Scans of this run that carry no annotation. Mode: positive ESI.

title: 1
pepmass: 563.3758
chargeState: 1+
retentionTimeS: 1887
masses: [563.377, 184.074, 104.107, 66.917, 86.097]
heights: [999, 112, 78, 28, 8]

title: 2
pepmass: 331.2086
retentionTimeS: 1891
masses: [269.267, 331.209, 98.985, 302.867, 258.877, 268.263, 270.270, 284.856]
heights: [999, 998, 280, 225, 185, 153, 142, 59]

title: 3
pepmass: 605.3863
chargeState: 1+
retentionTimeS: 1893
masses: [605.388, 104.107, 93.891, 309.958, 308.879, 69.936, 71.916]
heights: [999, 186, 20, 18, 18, 16, 14]

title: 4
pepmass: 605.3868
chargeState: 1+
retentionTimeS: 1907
masses: [605.389, 104.107, 373.190, 375.187, 374.192, 444.137, 71.086, 442.651, 536.021, 441.410]
heights: [999, 101, 97, 64, 20, 19, 18, 18, 17, 17]

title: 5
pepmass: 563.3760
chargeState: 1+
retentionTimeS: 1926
masses: [563.379, 184.074, 104.108, 86.097, 185.078, 59.050]
heights: [999, 140, 109, 16, 7, 6]

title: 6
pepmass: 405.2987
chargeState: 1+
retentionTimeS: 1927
masses: [405.297, 325.272, 336.805, 254.881, 93.070, 300.868, 256.879, 268.894, 361.134, 89.060]
heights: [999, 22, 21, 19, 19, 19, 14, 13, 13, 13]

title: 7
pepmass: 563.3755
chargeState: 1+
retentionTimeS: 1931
masses: [563.377, 184.073, 104.107, 66.896, 86.097]
heights: [999, 108, 84, 30, 19]

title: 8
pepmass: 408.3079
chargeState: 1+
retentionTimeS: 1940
masses: [81.019, 250.178, 94.027, 178.120, 266.172, 164.105, 206.151, 150.089, 101.060, 136.074]
heights: [999, 637, 336, 163, 163, 150, 125, 119, 101, 99]

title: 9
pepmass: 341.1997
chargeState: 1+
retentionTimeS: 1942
masses: [313.205, 331.215, 295.193, 321.141, 319.126, 314.208, 332.220, 57.071, 83.086, 95.086]
heights: [999, 921, 173, 164, 72, 67, 58, 49, 43, 40]

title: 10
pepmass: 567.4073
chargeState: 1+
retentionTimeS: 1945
masses: [333.248, 329.177, 347.188, 309.151, 327.161, 311.165, 334.250, 315.239, 365.199, 330.180]
heights: [999, 675, 621, 136, 126, 110, 95, 93, 62, 56]

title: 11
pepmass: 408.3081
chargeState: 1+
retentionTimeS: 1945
masses: [81.019, 250.178, 94.027, 266.173, 150.089, 178.120, 164.105, 206.152, 108.042, 136.073]
heights: [999, 622, 351, 206, 148, 143, 139, 120, 112, 104]

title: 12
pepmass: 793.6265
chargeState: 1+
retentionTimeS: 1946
masses: [250.177, 81.019, 221.175, 66.933, 94.027, 66.937, 266.172, 206.152, 178.120, 248.161]
heights: [999, 952, 482, 335, 280, 245, 228, 123, 100, 98]

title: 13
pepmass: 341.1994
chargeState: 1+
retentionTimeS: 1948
masses: [313.205, 331.215, 295.193, 321.141, 319.126, 332.218, 314.208, 57.071, 83.086, 97.101]
heights: [999, 869, 180, 165, 79, 61, 60, 39, 37, 37]

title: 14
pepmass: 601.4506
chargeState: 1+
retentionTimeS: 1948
masses: [345.210, 363.221, 334.251, 346.213, 59.050, 335.248, 333.249, 101.060, 573.016]
heights: [999, 315, 118, 88, 65, 63, 55, 47, 30]

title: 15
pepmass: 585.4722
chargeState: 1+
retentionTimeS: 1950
masses: [329.232, 347.243, 333.248, 365.254, 330.235, 89.060, 348.246, 334.251, 90.977, 59.050]
heights: [999, 857, 830, 657, 158, 124, 123, 109, 91, 90]

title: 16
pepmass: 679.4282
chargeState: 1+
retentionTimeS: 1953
masses: [373.173, 372.177, 355.162, 371.174, 305.248, 351.227, 89.060, 374.177, 189.164, 203.008]
heights: [999, 333, 201, 187, 174, 122, 51, 49, 45, 45]

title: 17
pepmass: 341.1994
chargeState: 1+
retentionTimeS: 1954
masses: [313.205, 331.215, 295.193, 321.141, 314.208, 319.126, 332.219, 95.086, 97.102, 83.086]
heights: [999, 913, 194, 176, 87, 77, 72, 40, 40, 38]

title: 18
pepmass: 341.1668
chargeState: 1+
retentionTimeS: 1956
masses: [313.205, 331.215, 295.193, 321.141, 319.125, 314.208, 332.218, 81.070, 95.086, 83.086]
heights: [999, 793, 180, 174, 82, 67, 67, 46, 39, 36]

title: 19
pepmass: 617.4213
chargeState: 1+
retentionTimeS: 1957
masses: [361.182, 59.050, 359.166, 362.185, 360.184, 329.233, 317.146, 117.091, 347.243]
heights: [999, 211, 105, 96, 55, 51, 51, 43, 39]

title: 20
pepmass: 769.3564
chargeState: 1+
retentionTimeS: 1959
masses: [369.178, 373.173, 371.174, 305.248, 370.181, 372.175, 351.165, 351.228, 353.165, 59.050]
heights: [999, 905, 834, 392, 276, 224, 135, 125, 96, 83]

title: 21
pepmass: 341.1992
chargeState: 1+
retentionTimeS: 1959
masses: [313.205, 331.215, 295.193, 321.141, 314.208, 319.126, 332.219, 95.086, 81.070, 83.086]
heights: [999, 829, 184, 179, 74, 72, 69, 49, 44, 44]

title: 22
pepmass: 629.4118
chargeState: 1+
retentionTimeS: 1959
masses: [373.173, 372.176, 355.162, 305.247, 371.174, 351.226, 374.177, 66.924, 59.050, 345.211]
heights: [999, 300, 183, 181, 164, 76, 65, 55, 54, 53]

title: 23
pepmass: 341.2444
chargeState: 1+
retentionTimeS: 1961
masses: [313.205, 331.215, 321.141, 295.193, 314.209, 319.125, 332.219, 81.070, 57.070, 95.086]
heights: [999, 808, 173, 169, 87, 83, 69, 49, 46, 44]

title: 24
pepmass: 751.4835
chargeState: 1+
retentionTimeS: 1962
masses: [369.176, 371.192, 351.166, 305.248, 370.179, 751.492, 239.040, 367.162, 372.191, 345.209]
heights: [999, 739, 161, 108, 104, 75, 63, 62, 60, 58]

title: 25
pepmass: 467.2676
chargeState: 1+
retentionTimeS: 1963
masses: [347.225, 101.060, 348.229, 365.236]
heights: [999, 136, 109, 72]

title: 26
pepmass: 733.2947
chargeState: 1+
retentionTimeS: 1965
masses: [369.177, 405.297, 351.226, 350.988, 59.050, 351.166, 367.161, 305.248, 274.978, 406.301]
heights: [999, 476, 475, 433, 213, 160, 126, 125, 116, 59]

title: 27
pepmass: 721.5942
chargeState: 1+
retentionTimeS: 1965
masses: [405.297, 339.286, 357.209, 367.174, 406.299, 385.183, 133.085, 365.329, 697.581, 131.854]
heights: [999, 457, 112, 63, 54, 47, 46, 41, 41, 40]

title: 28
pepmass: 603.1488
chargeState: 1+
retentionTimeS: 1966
masses: [346.213, 371.193, 375.188, 373.190, 345.210, 374.192, 364.224, 372.196, 363.221, 545.145]
heights: [999, 975, 866, 777, 772, 300, 290, 275, 254, 136]

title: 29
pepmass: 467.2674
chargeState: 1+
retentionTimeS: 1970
masses: [347.225, 101.060, 348.229, 365.236, 59.050, 57.071]
heights: [999, 204, 105, 79, 33, 30]

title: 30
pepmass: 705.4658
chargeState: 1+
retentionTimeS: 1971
masses: [375.188, 374.191, 373.188, 95.086, 372.179, 109.102, 69.071, 376.191, 59.050, 97.101]
heights: [999, 418, 217, 49, 48, 44, 42, 39, 37, 36]

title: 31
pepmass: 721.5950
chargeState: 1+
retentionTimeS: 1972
masses: [405.297, 339.287, 357.211, 375.221, 358.210, 232.198, 81.071, 88.055]
heights: [999, 517, 282, 69, 67, 52, 49, 47]

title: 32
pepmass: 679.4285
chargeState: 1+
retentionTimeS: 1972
masses: [373.173, 372.177, 371.173, 305.247, 355.162, 347.227, 348.230, 351.228, 374.177, 354.167]
heights: [999, 324, 210, 193, 141, 126, 113, 92, 79, 40]

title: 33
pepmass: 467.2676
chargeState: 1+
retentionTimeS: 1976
masses: [347.225, 101.060, 365.236, 348.229, 59.050, 89.060]
heights: [999, 219, 159, 115, 37, 32]

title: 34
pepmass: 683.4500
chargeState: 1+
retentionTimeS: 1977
masses: [301.141, 104.107, 405.297, 301.211, 90.977, 91.058, 398.459]
heights: [999, 84, 70, 68, 47, 42, 33]

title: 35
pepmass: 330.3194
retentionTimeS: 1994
masses: [268.263, 269.267, 98.985, 302.867, 258.878]
heights: [999, 650, 133, 82, 66]

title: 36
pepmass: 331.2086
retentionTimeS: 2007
masses: [331.209, 269.267, 98.985, 302.867, 258.877, 270.270, 268.263, 284.856, 176.989, 240.866]
heights: [999, 994, 318, 188, 173, 158, 156, 51, 33, 32]

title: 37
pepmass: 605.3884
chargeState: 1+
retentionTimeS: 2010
masses: [605.387, 59.050, 577.019, 375.186, 104.107, 373.189, 317.145, 90.977, 349.184, 280.172]
heights: [999, 36, 36, 31, 24, 21, 20, 20, 19, 17]

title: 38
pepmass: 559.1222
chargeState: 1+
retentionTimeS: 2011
masses: [59.050, 369.177, 373.171, 117.091, 371.173, 305.248, 372.178, 370.178, 57.034, 71.086]
heights: [999, 352, 349, 328, 269, 152, 125, 104, 102, 44]

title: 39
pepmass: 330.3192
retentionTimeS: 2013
masses: [268.263, 269.267, 98.985, 302.867, 258.877]
heights: [999, 571, 107, 70, 67]

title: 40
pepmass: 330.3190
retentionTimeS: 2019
masses: [268.263, 269.267, 98.985, 302.867, 258.877, 270.270]
heights: [999, 677, 139, 87, 79, 32]

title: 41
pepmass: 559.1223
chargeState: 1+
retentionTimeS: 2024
masses: [59.050, 369.177, 371.173, 373.173, 117.091, 305.247, 372.177, 370.180, 57.034, 287.237]
heights: [999, 446, 423, 382, 298, 271, 155, 121, 86, 55]

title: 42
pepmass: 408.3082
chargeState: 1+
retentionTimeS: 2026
masses: [81.019, 250.178, 94.027, 178.120, 164.105, 150.089, 101.060, 206.151, 108.042, 136.073]
heights: [999, 531, 353, 141, 133, 130, 124, 110, 107, 91]

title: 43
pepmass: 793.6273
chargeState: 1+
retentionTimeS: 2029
masses: [81.019, 250.178, 221.175, 94.027, 266.174, 150.089, 178.121, 206.152, 192.136, 164.105]
heights: [999, 869, 420, 276, 243, 159, 153, 145, 132, 71]

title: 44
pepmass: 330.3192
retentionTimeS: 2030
masses: [268.263, 269.267, 98.985, 302.867, 258.877]
heights: [999, 682, 127, 93, 65]

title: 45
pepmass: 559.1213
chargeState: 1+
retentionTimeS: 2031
masses: [59.050, 117.091, 369.178, 373.173, 371.173, 345.177, 305.249, 57.034, 372.176, 370.180]
heights: [999, 332, 235, 220, 203, 153, 135, 85, 46, 44]

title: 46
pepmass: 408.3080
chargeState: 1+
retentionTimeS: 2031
masses: [81.019, 250.177, 94.027, 178.120, 164.104, 206.151, 150.089, 136.073, 192.136, 221.175]
heights: [999, 541, 337, 154, 121, 110, 109, 104, 85, 73]

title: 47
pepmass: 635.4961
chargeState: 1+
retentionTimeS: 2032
masses: [250.178, 251.180, 59.050, 347.243, 89.060, 309.204, 81.019, 329.232, 221.174, 345.180]
heights: [999, 50, 48, 46, 46, 44, 39, 37, 31, 31]

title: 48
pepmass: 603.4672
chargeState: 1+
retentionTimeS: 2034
masses: [339.220, 321.209, 347.174, 357.230, 340.225, 345.153, 66.915, 348.174, 322.212, 365.184]
heights: [999, 317, 288, 178, 82, 82, 66, 53, 38, 38]

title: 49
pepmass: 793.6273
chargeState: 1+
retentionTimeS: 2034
masses: [250.177, 81.019, 221.175, 94.027, 66.933, 266.172, 206.151, 178.120, 150.089, 192.135]
heights: [999, 884, 479, 295, 232, 191, 158, 143, 140, 119]

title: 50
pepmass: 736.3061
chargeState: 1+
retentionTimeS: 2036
masses: [345.176, 67.026, 343.161, 346.180, 347.173, 345.211, 81.019, 363.184, 250.178, 59.050]
heights: [999, 332, 321, 211, 192, 137, 94, 77, 68, 65]

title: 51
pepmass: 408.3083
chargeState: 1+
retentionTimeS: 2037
masses: [81.019, 250.178, 94.027, 178.120, 150.089, 164.104, 206.151, 136.073, 108.042, 192.136]
heights: [999, 519, 340, 173, 127, 124, 105, 95, 92, 90]

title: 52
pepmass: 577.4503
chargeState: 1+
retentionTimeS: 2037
masses: [339.220, 321.209, 357.231, 184.073, 340.224, 497.284, 319.141]
heights: [999, 256, 210, 150, 125, 82, 42]

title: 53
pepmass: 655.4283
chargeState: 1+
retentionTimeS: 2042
masses: [373.172, 372.175, 371.174, 305.247, 101.060, 355.163, 345.176, 515.051, 59.050, 362.860]
heights: [999, 306, 267, 198, 92, 89, 88, 79, 78, 67]

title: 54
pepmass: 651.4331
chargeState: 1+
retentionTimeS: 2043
masses: [369.177, 305.247, 67.047, 351.167, 370.179, 59.050, 345.211, 345.174, 367.160]
heights: [999, 192, 128, 109, 77, 42, 36, 32, 30]

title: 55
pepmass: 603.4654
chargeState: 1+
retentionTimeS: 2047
masses: [339.221, 347.174, 321.209, 357.231, 345.154, 340.223, 365.184, 348.176, 59.050, 346.177]
heights: [999, 344, 324, 157, 134, 92, 72, 58, 40, 37]

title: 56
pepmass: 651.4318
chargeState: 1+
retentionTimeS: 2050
masses: [369.177, 351.165, 305.248, 370.181, 367.164, 69.071, 345.175, 59.050, 89.060, 481.202]
heights: [999, 140, 139, 108, 49, 48, 38, 36, 36, 34]

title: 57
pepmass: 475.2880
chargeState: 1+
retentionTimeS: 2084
masses: [475.281, 339.221, 321.210, 429.282, 340.224, 431.216, 340.798, 357.233, 317.145, 338.801]
heights: [999, 545, 185, 82, 78, 72, 67, 65, 63, 60]

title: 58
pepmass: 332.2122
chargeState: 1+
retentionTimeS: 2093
masses: [332.212, 270.270, 304.865, 260.875, 98.985, 269.267, 303.867, 259.878, 286.854, 268.263]
heights: [999, 614, 456, 403, 228, 176, 151, 139, 134, 76]

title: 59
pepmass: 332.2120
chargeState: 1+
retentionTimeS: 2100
masses: [332.212, 270.270, 304.865, 260.875, 98.985, 269.267, 303.868, 286.854, 259.878, 268.263]
heights: [999, 568, 457, 415, 203, 172, 154, 135, 123, 76]

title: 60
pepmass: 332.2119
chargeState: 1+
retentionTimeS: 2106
masses: [332.212, 270.270, 304.865, 260.875, 98.985, 269.267, 303.867, 286.854, 259.877, 268.263]
heights: [999, 593, 377, 342, 227, 174, 138, 117, 110, 69]

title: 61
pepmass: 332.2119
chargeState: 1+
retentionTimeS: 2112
masses: [332.212, 270.270, 304.865, 260.875, 98.985, 269.267, 303.867, 286.854, 259.878, 268.264]
heights: [999, 627, 451, 398, 237, 164, 158, 122, 106, 68]

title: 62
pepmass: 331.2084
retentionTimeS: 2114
masses: [331.209, 269.267, 98.985, 302.867, 258.877, 268.263, 270.270, 284.856, 240.866]
heights: [999, 969, 244, 200, 182, 130, 129, 47, 35]

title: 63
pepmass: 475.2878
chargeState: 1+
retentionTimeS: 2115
masses: [339.220, 321.210, 338.801, 340.225, 357.232, 431.218, 353.127, 429.285, 340.799, 366.778]
heights: [999, 532, 145, 135, 119, 116, 101, 96, 94, 88]

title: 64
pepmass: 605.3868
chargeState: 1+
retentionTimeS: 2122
masses: [605.388, 349.174, 90.977, 339.218, 364.779, 525.313, 347.158, 536.099, 465.421, 171.860]
heights: [999, 54, 31, 26, 17, 17, 16, 16, 15, 13]

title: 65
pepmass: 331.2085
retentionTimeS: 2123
masses: [331.209, 269.267, 302.867, 98.985, 258.877, 268.263, 270.270, 284.856, 240.866]
heights: [999, 956, 242, 224, 188, 154, 128, 63, 35]

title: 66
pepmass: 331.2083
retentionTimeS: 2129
masses: [331.209, 269.267, 302.867, 98.985, 258.877, 270.270, 268.263, 284.856]
heights: [999, 960, 227, 218, 198, 143, 139, 63]

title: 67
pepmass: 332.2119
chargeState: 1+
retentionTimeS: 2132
masses: [332.212, 270.270, 304.865, 260.875, 98.985, 269.267, 303.868, 286.854, 259.878, 268.264]
heights: [999, 575, 412, 358, 213, 166, 149, 137, 119, 61]

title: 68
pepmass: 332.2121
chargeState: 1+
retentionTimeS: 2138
masses: [332.212, 270.270, 304.865, 260.875, 98.985, 269.267, 303.867, 286.854, 259.878, 268.264]
heights: [999, 578, 400, 322, 242, 170, 141, 119, 105, 66]

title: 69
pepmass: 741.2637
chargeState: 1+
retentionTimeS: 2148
masses: [413.266, 301.141, 414.268, 195.003, 302.144, 104.108, 350.987, 413.210, 415.271, 189.016]
heights: [999, 283, 259, 93, 54, 46, 46, 34, 34, 31]

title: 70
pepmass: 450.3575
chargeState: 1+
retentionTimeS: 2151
masses: [60.082, 59.061, 66.913, 370.301, 331.216, 89.060, 57.071, 313.204]
heights: [999, 348, 147, 64, 59, 57, 50, 32]

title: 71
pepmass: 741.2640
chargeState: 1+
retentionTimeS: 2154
masses: [413.266, 301.141, 414.270, 195.003, 350.987, 171.006]
heights: [999, 303, 192, 82, 68, 32]

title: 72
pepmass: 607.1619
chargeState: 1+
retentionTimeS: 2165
masses: [375.205, 377.204, 376.207, 378.207, 374.213, 549.160, 395.214, 393.216, 373.203, 59.050]
heights: [999, 922, 345, 261, 177, 165, 142, 116, 101, 69]

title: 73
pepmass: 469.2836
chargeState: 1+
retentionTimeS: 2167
masses: [367.252, 349.241, 385.262, 368.255, 350.243]
heights: [999, 490, 130, 105, 54]

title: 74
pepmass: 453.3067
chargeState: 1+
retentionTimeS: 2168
masses: [161.030, 369.285, 351.275, 59.050, 370.287, 379.207, 162.031, 387.293, 179.040, 367.321]
heights: [999, 429, 205, 87, 76, 69, 61, 52, 52, 52]

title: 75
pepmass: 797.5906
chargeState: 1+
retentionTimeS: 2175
masses: [413.266, 301.141, 407.313, 414.270, 90.977, 763.663, 189.016, 116.047, 67.013, 550.970]
heights: [999, 184, 78, 76, 64, 38, 36, 34, 33, 32]

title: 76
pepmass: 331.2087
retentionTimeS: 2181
masses: [269.267, 331.209, 98.985, 302.867, 258.877, 270.270, 268.263, 284.856, 240.866]
heights: [999, 989, 239, 206, 179, 139, 134, 55, 30]

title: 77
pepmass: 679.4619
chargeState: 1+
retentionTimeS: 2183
masses: [679.460, 371.192, 369.176, 66.935, 372.194, 353.184, 95.086]
heights: [999, 751, 105, 87, 66, 52, 43]

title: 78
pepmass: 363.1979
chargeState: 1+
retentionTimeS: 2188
masses: [363.198, 361.182, 349.259, 331.248, 266.248, 302.225, 336.803, 359.167, 297.064, 237.057]
heights: [999, 548, 326, 226, 188, 156, 79, 78, 47, 44]

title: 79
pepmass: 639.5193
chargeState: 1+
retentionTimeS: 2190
masses: [367.269, 349.258, 331.248, 368.270, 385.279, 350.261, 90.977, 353.243, 59.050, 373.190]
heights: [999, 697, 336, 166, 153, 124, 114, 99, 84, 44]

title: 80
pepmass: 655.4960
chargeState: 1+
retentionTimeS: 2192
masses: [347.225, 365.236, 371.193, 348.229, 373.189]
heights: [999, 110, 100, 86, 71]

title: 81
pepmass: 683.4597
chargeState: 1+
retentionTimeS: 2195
masses: [375.188, 374.192, 373.186, 376.191, 95.086, 372.176, 307.263, 67.055, 81.070, 109.101]
heights: [999, 394, 235, 78, 68, 58, 52, 51, 48, 43]

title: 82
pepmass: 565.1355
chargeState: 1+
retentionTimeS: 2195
masses: [375.188, 374.192, 376.191, 373.180, 95.086, 89.060, 353.244, 371.192, 81.071, 83.086]
heights: [999, 259, 222, 126, 81, 49, 47, 43, 43, 41]

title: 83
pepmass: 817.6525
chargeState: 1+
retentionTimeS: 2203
masses: [407.314, 433.329, 66.967, 371.193, 408.315, 659.027, 434.334, 475.151, 757.901, 59.050]
heights: [999, 829, 366, 83, 70, 63, 57, 56, 54, 46]

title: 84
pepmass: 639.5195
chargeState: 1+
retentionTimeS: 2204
masses: [367.269, 349.258, 331.247, 385.280, 368.271, 353.243, 371.193, 350.262, 89.060, 59.050]
heights: [999, 767, 306, 171, 140, 101, 98, 94, 69, 57]

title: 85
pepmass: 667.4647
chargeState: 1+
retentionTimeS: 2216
masses: [371.193, 359.192, 372.197, 373.190, 59.050, 359.029, 369.177, 357.178, 91.058, 90.977]
heights: [999, 300, 124, 98, 83, 81, 48, 41, 36, 35]

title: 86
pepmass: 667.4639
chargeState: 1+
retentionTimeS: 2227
masses: [371.192, 359.191, 369.177, 357.178, 359.028, 89.060, 59.050, 372.196, 90.977, 373.189]
heights: [999, 299, 113, 97, 88, 82, 79, 79, 40, 38]

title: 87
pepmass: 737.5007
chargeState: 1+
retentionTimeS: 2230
masses: [737.505, 371.193, 90.977, 89.060, 158.190, 93.999, 402.053, 96.967, 59.082]
heights: [999, 55, 52, 31, 31, 28, 26, 26, 26]

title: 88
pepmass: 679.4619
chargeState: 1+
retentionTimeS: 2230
masses: [679.460, 371.192, 369.178, 66.937, 372.197, 59.050]
heights: [999, 754, 91, 83, 55, 50]

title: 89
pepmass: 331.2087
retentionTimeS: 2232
masses: [331.209, 269.267, 98.985, 302.867, 258.877, 270.270, 268.263, 284.856, 240.866]
heights: [999, 922, 222, 220, 176, 137, 135, 60, 32]

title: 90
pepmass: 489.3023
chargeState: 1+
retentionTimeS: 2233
masses: [489.301, 445.268, 353.236, 176.992, 446.273, 409.230, 447.284, 318.316, 335.226, 336.801]
heights: [999, 152, 127, 96, 79, 63, 53, 42, 33, 29]

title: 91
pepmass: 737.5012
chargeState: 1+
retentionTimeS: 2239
masses: [737.503, 521.206, 386.217, 86.090, 285.817, 125.163, 59.050]
heights: [999, 26, 25, 21, 19, 19, 18]

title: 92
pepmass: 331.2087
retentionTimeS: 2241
masses: [331.209, 269.267, 98.985, 302.867, 258.877, 268.263, 270.270, 284.856, 240.867]
heights: [999, 941, 216, 211, 188, 144, 133, 61, 30]

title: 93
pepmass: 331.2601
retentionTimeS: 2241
masses: [269.267, 98.984, 302.867, 258.877, 270.270, 268.263, 284.856]
heights: [999, 256, 221, 193, 151, 137, 57]

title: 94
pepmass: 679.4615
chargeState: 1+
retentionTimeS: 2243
masses: [679.460, 371.193, 59.050, 369.177, 95.086, 90.977, 89.061, 247.207, 329.678, 353.178]
heights: [999, 394, 53, 46, 19, 18, 15, 13, 13, 12]

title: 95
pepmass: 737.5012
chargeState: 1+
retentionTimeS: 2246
masses: [737.502, 275.852, 54.038, 441.786, 90.977, 441.453, 427.428, 539.415, 110.965, 57.036]
heights: [999, 31, 29, 26, 25, 24, 24, 24, 22, 21]

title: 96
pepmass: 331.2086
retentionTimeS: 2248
masses: [331.209, 269.267, 302.867, 98.985, 258.877, 268.263, 270.270, 284.856, 240.867]
heights: [999, 909, 213, 209, 188, 136, 134, 62, 29]

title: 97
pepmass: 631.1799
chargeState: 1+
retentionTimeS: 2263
masses: [399.224, 403.220, 401.221, 402.224, 400.227, 59.050, 573.172, 381.213, 385.209, 383.211]
heights: [999, 918, 852, 374, 328, 209, 163, 145, 137, 128]

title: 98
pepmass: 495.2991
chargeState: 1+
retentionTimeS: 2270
masses: [375.257, 322.338, 376.260, 62.061, 321.334, 340.348, 320.332, 98.985, 57.071, 83.086]
heights: [999, 156, 131, 92, 70, 70, 62, 45, 44, 43]

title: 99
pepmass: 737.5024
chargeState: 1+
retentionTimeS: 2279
masses: [737.503, 59.050, 90.977, 576.246, 625.145, 141.021, 122.069]
heights: [999, 37, 30, 25, 24, 22, 20]

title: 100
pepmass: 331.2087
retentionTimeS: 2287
masses: [331.209, 269.267, 98.985, 302.867, 258.877, 268.263, 270.270, 284.856]
heights: [999, 935, 213, 208, 199, 152, 118, 55]

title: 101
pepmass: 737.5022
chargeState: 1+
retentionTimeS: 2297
masses: [737.502, 511.297, 329.950, 90.978, 578.493, 57.941, 656.256, 82.099]
heights: [999, 37, 30, 29, 26, 25, 24, 22]

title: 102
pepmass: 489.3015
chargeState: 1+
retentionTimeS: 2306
masses: [489.301, 377.188, 321.125, 445.271, 409.229, 446.274, 378.192, 176.992, 57.071, 433.252]
heights: [999, 423, 184, 68, 53, 51, 50, 44, 34, 32]

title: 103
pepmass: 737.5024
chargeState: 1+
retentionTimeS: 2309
masses: [737.503, 90.977, 299.993, 366.353, 59.050]
heights: [999, 41, 26, 21, 20]

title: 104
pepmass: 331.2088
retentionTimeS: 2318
masses: [331.209, 269.267, 98.985, 302.867, 258.877, 268.263, 270.270, 284.857, 240.866]
heights: [999, 890, 207, 192, 166, 138, 135, 51, 30]

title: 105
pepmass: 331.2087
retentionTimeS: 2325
masses: [331.209, 269.267, 302.867, 98.985, 258.877, 270.270, 268.263, 284.856, 240.867]
heights: [999, 921, 221, 201, 187, 139, 135, 59, 35]

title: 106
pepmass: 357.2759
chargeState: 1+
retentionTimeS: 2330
masses: [296.295, 342.240, 297.298, 296.225, 343.233, 257.100, 343.270, 57.071, 91.058, 324.229]
heights: [999, 180, 62, 60, 45, 45, 34, 33, 33, 32]

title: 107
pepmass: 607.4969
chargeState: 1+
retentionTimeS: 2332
masses: [341.236, 359.247, 323.224, 342.240, 360.250]
heights: [999, 541, 234, 94, 36]

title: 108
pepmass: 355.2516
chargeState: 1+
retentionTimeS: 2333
masses: [341.236, 323.224, 342.239, 91.058, 285.010, 262.253, 57.071, 69.071]
heights: [999, 199, 78, 42, 39, 35, 35, 30]

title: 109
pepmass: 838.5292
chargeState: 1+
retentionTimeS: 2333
masses: [493.206, 367.321, 247.965, 218.940, 527.209, 259.966, 431.248, 491.190, 480.221, 221.950]
heights: [999, 779, 653, 389, 284, 264, 224, 216, 207, 206]

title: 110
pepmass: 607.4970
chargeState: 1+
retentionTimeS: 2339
masses: [341.236, 359.247, 323.224, 342.240, 360.249]
heights: [999, 548, 229, 76, 54]

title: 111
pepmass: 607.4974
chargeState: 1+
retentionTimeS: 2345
masses: [341.236, 359.247, 323.224, 342.240, 59.050, 360.251, 90.977]
heights: [999, 523, 193, 92, 44, 43, 30]

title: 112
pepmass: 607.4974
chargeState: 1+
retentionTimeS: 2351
masses: [341.236, 359.247, 323.224, 342.239, 59.050, 360.251]
heights: [999, 504, 179, 103, 47, 45]

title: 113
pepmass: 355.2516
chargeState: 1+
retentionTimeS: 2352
masses: [341.236, 323.224, 342.239, 91.058, 262.253, 84.960, 57.071, 321.141, 285.009, 69.071]
heights: [999, 211, 72, 61, 56, 53, 45, 43, 42, 37]

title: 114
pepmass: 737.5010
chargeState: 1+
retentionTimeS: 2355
masses: [737.502, 601.050, 59.050, 345.178, 90.977, 383.213, 432.526, 312.065, 89.946, 129.883]
heights: [999, 74, 40, 39, 38, 22, 20, 19, 19, 19]

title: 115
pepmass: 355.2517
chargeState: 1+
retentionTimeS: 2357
masses: [341.236, 84.960, 323.224, 91.058, 342.240, 102.971, 285.009, 69.071, 262.253, 57.071]
heights: [999, 281, 227, 95, 73, 66, 65, 59, 59, 54]

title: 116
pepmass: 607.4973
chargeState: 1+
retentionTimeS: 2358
masses: [341.236, 359.247, 323.225, 342.239, 59.050, 90.977, 360.252]
heights: [999, 549, 184, 90, 76, 67, 61]

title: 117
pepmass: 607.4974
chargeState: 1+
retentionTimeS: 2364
masses: [341.236, 359.247, 323.224, 66.936, 59.050, 342.239, 579.073, 90.977, 360.250]
heights: [999, 565, 200, 169, 87, 87, 39, 36, 34]

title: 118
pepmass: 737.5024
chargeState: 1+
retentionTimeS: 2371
masses: [737.503, 90.977, 59.050, 345.179, 626.185, 601.048, 141.141, 455.846, 261.856, 149.947]
heights: [999, 52, 29, 27, 24, 24, 23, 23, 22, 21]

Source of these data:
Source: Bathymodiolus puteoserpentis
Mass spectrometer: Q Exactive
Study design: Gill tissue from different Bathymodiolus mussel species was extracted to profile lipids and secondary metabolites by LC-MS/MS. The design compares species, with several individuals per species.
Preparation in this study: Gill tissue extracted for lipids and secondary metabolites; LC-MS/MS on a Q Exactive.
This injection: material: gill tissue
Title: Bathymodiolus comp
Keywords: metabolomics
